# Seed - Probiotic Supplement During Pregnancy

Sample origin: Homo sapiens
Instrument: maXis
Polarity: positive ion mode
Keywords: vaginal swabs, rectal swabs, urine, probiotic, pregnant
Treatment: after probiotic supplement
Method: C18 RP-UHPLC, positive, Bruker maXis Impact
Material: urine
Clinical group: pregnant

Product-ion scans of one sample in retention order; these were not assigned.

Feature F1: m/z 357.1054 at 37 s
247.083/47, 223.084/141, 201.077/40
200.072/470, 197.069/47, 182.077/156
181.073/999, 166.060/49, 138.068/60
136.076/105, 124.052/89

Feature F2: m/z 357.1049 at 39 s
223.084/122, 200.073/124, 182.076/99
181.073/999, 166.060/54, 138.067/44
124.051/80

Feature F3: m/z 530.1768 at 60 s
205.098/204, 189.076/176, 188.072/999
146.061/176, 144.082/43

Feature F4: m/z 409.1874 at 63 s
227.080/443, 227.029/151, 205.097/114
201.053/95, 189.076/114, 188.072/999
183.040/48, 181.072/202, 165.031/46
159.091/58, 146.062/303

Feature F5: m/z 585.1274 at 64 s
403.063/141, 377.077/115, 359.068/152
303.076/117, 299.046/165, 297.051/187
285.058/195, 281.035/388, 279.038/237
273.051/204, 261.059/189, 257.034/459
255.047/247, 243.047/199, 239.025/490
237.042/429, 227.031/676, 225.029/141
221.014/353, 219.033/508, 213.043/266
195.034/368, 188.073/182, 181.073/694
177.023/588, 159.013/148, 116.985/351
98.976/999

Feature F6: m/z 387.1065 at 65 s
206.053/120, 205.098/100, 205.048/999
203.045/285, 189.076/98, 188.072/882
172.073/104, 158.049/61, 146.061/352
144.082/54, 129.022/44, 121.065/44

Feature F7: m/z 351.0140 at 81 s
351.014/127, 271.057/162, 255.053/64
254.051/97, 253.046/999, 161.010/54
125.934/83

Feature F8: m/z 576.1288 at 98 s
416.086/199, 415.082/790, 398.074/227
397.071/925, 371.092/89, 358.060/58
353.082/147, 345.113/186, 328.106/91
327.103/378, 309.093/215, 272.045/116
255.038/88, 254.035/768, 237.027/115
236.024/999, 228.055/95, 219.017/79
218.014/880, 210.045/301, 192.035/445
180.066/43, 174.024/386, 105.033/80

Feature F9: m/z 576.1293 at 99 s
416.084/166, 415.082/843, 398.075/219
397.071/999, 371.092/99, 358.059/66
353.081/154, 346.116/44, 345.114/211
328.108/77, 327.102/444, 310.096/52
309.092/219, 272.046/138, 255.038/108
254.035/940, 237.027/126, 236.024/988
228.055/119, 219.016/97, 218.014/981
210.045/415, 193.037/45, 192.035/516
180.066/56, 174.024/440, 105.033/87

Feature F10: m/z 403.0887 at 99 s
339.095/47, 295.104/88, 225.034/75
224.030/999, 147.045/104, 105.034/218

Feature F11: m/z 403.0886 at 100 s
383.083/40, 344.070/43, 295.104/104
225.034/133, 224.031/999, 147.046/80
134.061/40, 105.034/246

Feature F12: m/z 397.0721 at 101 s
327.104/45, 272.046/44, 254.034/265
237.028/61, 236.024/393, 228.056/207
219.015/41, 218.013/471, 211.049/107
210.045/690, 193.039/104, 192.034/999
175.025/69, 174.024/945, 163.007/51
144.082/73, 105.034/42

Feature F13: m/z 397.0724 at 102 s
327.102/56, 272.045/57, 254.033/257
237.028/55, 236.025/431, 228.056/184
218.015/334, 211.050/77, 210.045/622
193.036/97, 192.034/870, 181.019/40
175.028/71, 174.024/999, 147.046/61
144.083/105, 105.034/41

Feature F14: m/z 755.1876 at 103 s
416.086/181, 415.082/899, 399.076/41
398.074/191, 397.072/999, 371.094/58
353.082/52, 345.114/41, 327.103/84
254.035/127, 236.025/144, 218.014/128

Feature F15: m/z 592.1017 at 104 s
413.043/91, 357.055/137, 343.077/138
328.049/43, 326.068/226, 325.065/999
323.068/83, 310.043/55, 300.032/47
268.046/45, 118.065/124

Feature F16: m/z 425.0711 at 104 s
264.023/61, 251.162/249, 248.980/71
248.135/41, 247.070/57, 245.056/40
244.062/81, 225.034/56, 224.031/999
217.033/84, 199.020/85, 181.071/81
180.066/52, 162.054/41, 134.060/66
109.101/49, 105.034/428

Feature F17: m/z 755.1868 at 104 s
416.087/159, 415.082/829, 398.076/206
397.071/999, 353.081/55, 345.114/50
327.103/87, 309.093/41, 254.035/148
236.024/142, 218.013/106

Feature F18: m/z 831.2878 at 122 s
569.182/79, 568.179/319, 567.176/999
524.190/52, 523.187/178, 480.205/48
479.198/198, 462.175/58, 435.122/68
395.129/44, 345.128/50, 344.130/305
309.084/172, 278.090/47, 277.088/343
260.079/60, 259.077/412

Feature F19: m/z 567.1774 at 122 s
567.171/136, 523.186/58, 479.196/59
344.130/152, 303.075/187, 287.101/59
278.091/130, 277.087/651, 265.121/53
260.077/158, 259.077/999, 130.050/116

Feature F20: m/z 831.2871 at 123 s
569.186/62, 568.181/276, 567.176/999
524.191/53, 523.187/184, 480.200/42
479.198/185, 462.174/65, 435.122/55
395.130/42, 345.131/63, 344.130/215
309.085/139, 278.090/43, 277.088/313
265.121/112, 260.081/63, 259.077/360

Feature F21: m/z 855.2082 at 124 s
593.097/87, 592.100/271, 591.097/999
589.152/44, 512.143/74, 511.142/280
467.149/120, 339.085/53, 333.003/99
321.078/102, 303.069/62, 287.103/283
277.087/109, 259.077/134

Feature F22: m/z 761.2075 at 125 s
309.084/150, 288.104/163, 287.102/999
232.986/89

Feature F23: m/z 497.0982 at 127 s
309.082/192, 288.104/141, 287.101/999
270.077/53, 265.124/61, 265.093/75
262.991/43, 234.135/52, 232.986/100
231.112/87, 214.093/54, 158.096/122
152.034/47, 130.051/140, 123.054/46

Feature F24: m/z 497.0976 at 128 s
357.009/58, 309.084/214, 289.101/42
288.104/188, 287.102/999, 281.003/51
270.075/150, 262.991/131, 248.950/43
244.981/71, 233.991/68, 232.987/194
231.114/110, 226.970/67, 214.088/54
199.030/46, 169.058/40, 158.099/147
130.049/104

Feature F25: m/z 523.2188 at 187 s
523.219/269, 425.260/47, 424.259/258
380.271/72, 378.252/220, 362.258/151
348.254/82, 329.177/235, 311.165/94
293.154/115, 269.157/41, 265.126/73
255.143/45, 237.131/58, 235.114/43
223.111/46, 213.091/123, 161.060/245
148.049/153, 147.045/999, 141.018/43

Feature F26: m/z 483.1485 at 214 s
483.147/999, 481.235/62, 481.136/173
465.138/195, 437.146/60, 403.139/173
401.120/60, 373.128/94, 307.115/217
305.099/58, 293.148/97, 291.158/94
289.107/63, 283.172/97, 273.150/102
261.188/58, 255.169/134, 249.113/130
203.111/70, 199.022/61, 191.107/220
189.094/58, 164.039/74, 163.075/74
151.078/195, 141.017/81, 140.068/58
119.011/132

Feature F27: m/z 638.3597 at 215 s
636.305/123, 613.871/75, 613.366/96
543.325/68, 486.309/68, 480.061/84
479.058/121, 475.083/66, 458.083/96
457.081/433, 441.110/87, 355.172/68
341.074/68, 317.072/95, 313.152/87
303.170/67, 299.061/112, 285.157/77
232.092/166, 220.140/289, 214.084/204
204.109/101, 203.111/999, 175.122/115
145.063/94, 125.096/126, 117.068/68
72.081/97

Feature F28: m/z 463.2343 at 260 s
463.236/50, 427.273/41, 426.263/99
408.259/57, 352.234/69, 351.235/136
334.226/80, 333.223/252, 315.217/61
287.207/63, 270.197/43, 269.192/105
251.184/73, 241.158/46, 227.144/116
215.145/53, 213.165/57, 210.137/209
209.134/999, 199.148/77, 189.127/46
185.133/56, 183.115/72, 175.113/56
171.117/52, 169.107/52, 147.121/52
145.102/44

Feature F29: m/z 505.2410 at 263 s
505.241/159, 349.140/67, 347.222/100
334.245/53, 333.243/655, 331.225/136
331.122/86, 330.212/175, 329.210/999
328.196/60, 327.195/107, 316.236/123
315.232/294, 313.213/63, 297.223/362
279.214/60, 273.220/76, 271.206/100
255.209/88, 239.185/76, 231.146/59
217.033/82, 199.022/184, 173.132/58
163.001/82, 159.119/97, 141.072/62
141.019/204

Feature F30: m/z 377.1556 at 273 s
377.157/999, 359.140/57, 318.211/58
318.137/55, 309.113/73, 239.012/57
221.007/68, 215.070/72, 202.994/58
178.993/54, 162.997/59, 157.007/52
141.071/72, 120.987/106, 118.971/188
104.993/80, 83.085/66

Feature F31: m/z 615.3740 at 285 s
613.293/151, 558.271/257, 557.267/544
555.247/94, 481.250/54, 440.339/57
437.268/75, 404.330/87, 403.322/257
386.315/330, 385.311/999, 368.302/97
367.301/133, 350.289/64, 349.287/101
283.242/57, 281.230/60, 257.191/68
254.193/59, 253.192/129, 227.179/70
213.166/71, 201.161/64, 187.151/63
147.117/67, 141.020/98, 129.090/72
95.087/80

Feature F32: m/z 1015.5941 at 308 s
521.303/62, 520.298/307, 519.294/999
199.023/132

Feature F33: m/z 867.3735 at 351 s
455.168/130, 454.171/301, 453.169/999
226.952/43

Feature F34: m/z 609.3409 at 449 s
609.339/639, 607.326/999

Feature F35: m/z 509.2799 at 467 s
509.278/999, 454.218/31, 453.218/115

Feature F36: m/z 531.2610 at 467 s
531.260/999, 376.172/57, 375.175/131
319.109/59

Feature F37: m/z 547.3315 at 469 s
510.278/48, 509.276/242, 487.296/91
432.239/92, 431.233/347, 393.177/45
376.175/226, 375.173/999, 320.112/43
319.111/299, 263.049/52

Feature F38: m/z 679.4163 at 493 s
679.417/999, 677.395/50, 323.183/31
200.951/27

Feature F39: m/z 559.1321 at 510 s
559.414/54, 559.129/999

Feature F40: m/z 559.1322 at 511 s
559.132/999, 242.848/34

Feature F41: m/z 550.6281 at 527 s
550.629/999, 550.564/36

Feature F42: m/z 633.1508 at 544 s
633.150/999, 630.417/11, 357.068/17
73.046/8

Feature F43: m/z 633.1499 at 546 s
633.150/999, 356.068/14

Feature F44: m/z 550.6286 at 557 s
550.629/999, 346.797/21, 298.344/30
184.888/18

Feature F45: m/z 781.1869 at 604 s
781.187/999, 504.106/9, 430.093/8
372.100/10, 371.101/12, 362.027/9
361.031/12, 360.029/8, 359.035/15
358.077/9, 357.071/30, 356.071/16
355.073/25, 343.025/11, 301.057/16
299.060/13, 297.087/9, 281.052/13
225.050/7, 224.064/10, 223.063/7
107.965/7

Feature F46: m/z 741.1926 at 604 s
429.086/120, 417.037/103, 416.042/156
415.036/300, 361.029/166, 360.031/85
359.029/598, 356.077/95, 355.069/300
344.978/248, 341.019/258, 326.966/133
301.063/101, 300.066/296, 299.063/999
285.007/126, 283.054/159, 282.057/152
281.051/856, 240.094/140, 239.098/291
225.047/124, 222.087/116, 221.086/240
167.058/248, 149.046/419, 148.067/101
147.066/423

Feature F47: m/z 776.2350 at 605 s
447.126/131, 430.094/149, 429.092/305
415.032/101, 373.092/109, 372.105/188
371.100/282, 360.027/97, 359.026/321
358.069/100, 357.072/140, 356.070/437
355.071/999, 342.018/187, 341.020/218
300.059/121, 299.065/268, 297.083/89
287.003/80, 285.012/221, 281.053/235
267.003/175, 225.042/112, 224.067/105
223.063/331, 167.056/135, 149.046/136
73.046/78

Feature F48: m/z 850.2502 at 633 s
445.122/96, 431.087/60, 430.094/97
429.090/212, 415.041/66, 373.095/67
372.101/164, 371.102/428, 361.028/78
360.032/73, 359.029/281, 357.070/189
356.073/326, 355.071/999, 341.022/140
300.066/86, 299.064/250, 298.085/52
297.083/89, 285.009/100, 281.051/133
266.999/103, 225.045/87, 223.065/226
221.084/59, 149.045/56, 147.066/47
73.048/57

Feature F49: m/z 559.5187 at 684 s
559.518/999, 107.966/8

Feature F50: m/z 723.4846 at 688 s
687.438/46, 686.440/322, 685.437/999
664.457/45, 663.458/55, 608.398/55
607.391/69, 551.325/115, 495.267/83

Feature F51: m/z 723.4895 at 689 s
687.441/56, 686.440/324, 685.437/999
663.457/48, 608.397/43, 607.391/64
552.337/55, 551.330/129, 495.268/105
